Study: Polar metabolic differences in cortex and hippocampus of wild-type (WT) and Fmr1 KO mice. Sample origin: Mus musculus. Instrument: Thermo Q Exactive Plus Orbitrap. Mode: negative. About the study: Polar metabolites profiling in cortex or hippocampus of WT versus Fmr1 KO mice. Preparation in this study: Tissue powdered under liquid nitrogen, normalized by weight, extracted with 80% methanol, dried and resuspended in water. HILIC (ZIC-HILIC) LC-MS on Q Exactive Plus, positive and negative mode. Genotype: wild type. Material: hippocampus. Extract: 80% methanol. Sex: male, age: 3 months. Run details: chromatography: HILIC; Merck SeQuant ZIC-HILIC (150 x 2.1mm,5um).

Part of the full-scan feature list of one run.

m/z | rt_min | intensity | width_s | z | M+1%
131.034 | 6.88 | 1.1e5 | 16 | - | -
118.040 | 6.88 | 1.0e5 | 7 | - | -
806.547 | 6.88 | 4.9e4 | 37 | - | -
485.141 | 6.91 | 1.0e5 | 13 | 1 | 20
107.035 | 6.93 | 5.2e5 | 9 | - | -
132.056 | 6.93 | 3.4e5 | 9 | - | -
121.028 | 6.93 | 3.4e5 | 43 | - | -
109.039 | 6.93 | 3.4e5 | 9 | - | -
83.024 | 6.93 | 2.6e5 | 6 | - | -
145.051 | 6.93 | 2.4e5 | 9 | - | -
148.051 | 6.93 | 1.4e5 | 7 | - | -
92.024 | 6.93 | 1.3e5 | 7 | - | -
91.029 | 6.93 | 1.3e5 | 9 | - | -
122.035 | 6.93 | 1.1e5 | 7 | - | -
186.077 | 6.93 | 9.6e4 | 7 | - | -
81.044 | 6.93 | 6.6e4 | 9 | - | -
170.081 | 6.93 | 6.1e4 | 27 | - | -
89.019 | 6.93 | 5.7e4 | 9 | - | -
140.985 | 6.93 | 5.4e4 | 37 | - | -
86.023 | 6.93 | 5.3e4 | 29 | - | -
152.001 | 6.96 | 1.8e5 | 19 | - | -
122.975 | 6.96 | 1.4e5 | 92 | - | -
168.077 | 6.96 | 1.3e5 | 20 | - | -
219.098 | 6.96 | 1.3e5 | 32 | - | -
433.194 | 6.96 | 1.0e5 | 30 | 1 | 20
443.190 | 6.96 | 8.8e4 | 13 | 1 | 21
204.087 | 6.96 | 7.1e4 | 17 | - | -
272.089 | 6.96 | 6.6e4 | 28 | - | -
285.073 | 6.96 | 6.2e4 | 10 | - | -
162.957 | 6.96 | 5.0e4 | 73 | - | -
383.123 | 6.98 | 2.8e5 | 9 | 1 | 21
225.055 | 6.98 | 2.0e5 | 26 | - | -
189.076 | 6.98 | 1.6e5 | 30 | - | -
216.087 | 6.98 | 1.2e5 | 16 | - | -
302.136 | 6.98 | 8.8e4 | 30 | - | -
254.698 | 6.98 | 8.2e4 | 12 | 3 | 45
391.155 | 6.98 | 7.5e4 | 16 | - | -
300.039 | 6.98 | 6.7e4 | 29 | - | -
217.119 | 6.98 | 4.9e4 | 16 | - | -
278.088 | 6.99 | 8.6e4 | 20 | - | -
